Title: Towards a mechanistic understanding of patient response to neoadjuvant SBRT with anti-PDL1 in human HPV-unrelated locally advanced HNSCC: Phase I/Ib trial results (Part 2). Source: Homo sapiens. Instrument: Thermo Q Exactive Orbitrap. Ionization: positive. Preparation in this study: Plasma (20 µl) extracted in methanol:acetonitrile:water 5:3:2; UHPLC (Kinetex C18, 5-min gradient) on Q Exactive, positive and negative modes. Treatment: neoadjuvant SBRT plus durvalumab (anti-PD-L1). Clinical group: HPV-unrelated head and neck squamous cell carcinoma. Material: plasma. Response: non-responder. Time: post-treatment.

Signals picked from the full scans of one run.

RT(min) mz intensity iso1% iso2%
4.53 288.003 2.9e4 - -
4.54 204.989 3.4e4 - -
4.54 193.999 2.9e4 - -
4.54 139.039 2.9e4 - -
4.54 200.991 2.7e4 - -
4.54 94.065 2.7e4 - -
4.55 79.997 3.2e4 - -
4.55 160.986 3.0e4 - -
4.55 351.019 2.9e4 - -
4.55 144.102 2.8e4 - -
4.55 112.075 2.5e4 - -
4.55 101.096 2.4e4 - -
4.56 128.971 3.6e4 - -
4.56 151.075 3.0e4 - -
4.56 135.080 2.7e4 - -
4.58 124.039 3.3e4 - -
4.58 190.050 2.7e4 - -
4.58 305.919 3.4e4 - -
4.58 202.974 3.2e4 - -
4.58 149.988 2.9e4 - -
4.58 143.107 2.9e4 - -
4.58 241.216 2.6e4 - -
4.59 187.981 2.7e4 - -
4.59 308.898 3.2e4 - -
4.59 119.014 2.6e4 - -
4.59 137.923 2.5e4 - -
4.59 121.966 2.5e4 - -
4.60 180.034 2.8e4 - -
4.61 99.014 1.1e5 - -
4.61 88.004 3.8e4 - -
4.61 126.055 3.3e4 - -
4.61 101.096 2.7e4 - -
4.61 69.070 2.6e4 - -
4.61 195.962 2.5e4 - -
4.61 179.093 5.6e4 - -
4.61 136.062 2.8e4 - -
4.62 252.943 2.9e4 - -
4.63 177.087 2.2e4 - -
4.64 137.096 2.5e4 - -
4.65 99.014 1.1e5 - -
4.65 169.960 3.1e4 - -
4.66 132.035 4.6e4 - -
4.66 204.989 2.9e4 - -
4.66 175.985 2.4e4 - -
4.66 147.076 3.8e4 - -
4.66 91.050 3.3e4 - -
4.66 125.060 3.0e4 - -
4.66 163.940 2.9e4 - -
4.66 389.988 2.7e4 - -
4.66 86.084 2.7e4 - -
4.66 310.022 2.5e4 - -
4.66 209.153 2.4e4 - -
4.67 202.996 4.0e4 - -
4.67 293.910 3.3e4 - -
4.67 146.961 3.2e4 - -
4.67 144.102 3.0e4 - -
4.67 92.071 2.8e4 - -
4.67 223.096 2.8e4 - -
4.67 173.977 2.7e4 - -
4.67 187.931 2.6e4 - -
4.67 141.102 2.6e4 - -
4.67 97.040 2.5e4 - -
4.67 69.994 2.4e4 - -
4.67 249.943 2.4e4 - -
4.67 159.962 2.6e4 - -
4.67 134.045 2.5e4 - -
4.67 69.070 2.3e4 - -
4.68 308.898 3.4e4 - -
4.68 138.055 3.1e4 - -
4.68 85.028 2.9e4 - -
4.68 112.076 2.7e4 - -
4.68 115.039 2.6e4 - -
4.68 124.097 2.5e4 - -
4.69 230.982 2.8e4 - -
4.69 99.014 1.1e5 - -
4.69 109.019 2.9e4 - -
4.70 70.492 3.4e4 - -
4.70 227.200 3.3e4 - -
4.72 306.916 2.6e4 - -
4.72 153.938 3.6e4 - -
4.72 129.091 2.3e4 - -
4.73 99.014 1.0e5 - -
4.73 97.065 2.6e4 - -
4.74 252.943 3.5e4 - -
4.74 106.520 3.4e4 - -
4.74 107.950 3.0e4 - -
4.74 155.933 3.0e4 - -
4.74 172.985 2.7e4 - -
4.74 267.901 2.5e4 - -
4.74 127.087 2.4e4 - -
4.75 160.985 6.5e4 - -
4.75 208.191 3.5e4 - -
4.75 102.066 3.4e4 - -
4.75 125.961 3.3e4 - -
4.75 249.943 3.3e4 - -
4.75 234.133 3.2e4 - -
4.75 133.097 3.2e4 - -
4.75 290.978 3.1e4 - -
4.75 486.960 3.1e4 - -
4.75 209.153 3.0e4 - -
4.75 134.045 2.9e4 - -
4.75 94.065 2.7e4 - -
4.75 119.975 2.7e4 - -
4.75 176.983 3.1e4 - -
4.75 159.965 2.7e4 - -
4.75 135.117 2.5e4 - -
4.75 127.112 2.4e4 - -
4.76 122.547 6.9e4 - -
4.76 132.035 4.6e4 - -
4.76 157.122 3.6e4 - -
4.76 123.117 3.3e4 - -
4.76 187.981 3.0e4 - -
4.76 288.003 2.9e4 - -
4.76 173.117 2.8e4 - -
4.76 173.977 2.6e4 - -
4.76 382.989 2.2e4 - -
4.77 118.943 2.7e4 - -
4.78 296.863 3.6e4 - -
4.78 310.897 2.4e4 - -
4.78 310.021 2.3e4 - -
4.78 146.081 3.7e4 - -
4.78 111.080 2.5e4 - -
4.80 69.070 2.2e4 - -
4.80 181.122 2.6e4 - -
4.80 83.085 2.6e4 - -
4.82 221.994 2.8e4 - -
4.82 159.962 2.6e4 - -
4.82 159.006 2.5e4 - -
4.82 137.060 2.2e4 - -
4.83 165.962 2.7e4 - -
4.83 137.096 2.7e4 - -
4.84 116.524 2.9e4 - -
4.84 115.039 2.5e4 - -
4.85 160.985 5.2e4 - -
4.85 241.216 2.5e4 - -
4.85 126.955 2.2e4 - -
4.86 99.014 8.5e4 - -
4.87 97.040 3.2e4 - -
4.88 70.492 2.9e4 - -
4.88 320.887 2.4e4 - -
4.88 109.022 7.9e4 - -
4.88 153.938 4.1e4 - -
4.88 142.086 3.2e4 - -
4.88 130.123 2.7e4 - -
4.89 124.097 3.5e4 - -
4.89 182.947 3.2e4 - -
4.89 229.011 3.0e4 - -
4.89 208.191 3.0e4 - -
4.89 230.982 3.0e4 - -
4.89 86.084 2.8e4 - -
4.89 195.138 2.6e4 - -
4.89 172.985 2.6e4 - -
4.89 129.091 3.3e4 - -
4.89 173.977 2.9e4 - -
4.90 139.039 2.6e4 - -
4.91 81.520 2.9e4 - -
4.91 112.076 2.7e4 - -
4.91 202.996 2.7e4 - -
4.94 111.080 2.4e4 - -
4.97 109.022 6.8e4 - -
4.97 293.910 2.9e4 - -
4.97 129.054 2.6e4 - -
4.98 227.200 2.7e4 - -
4.98 69.070 2.6e4 - -
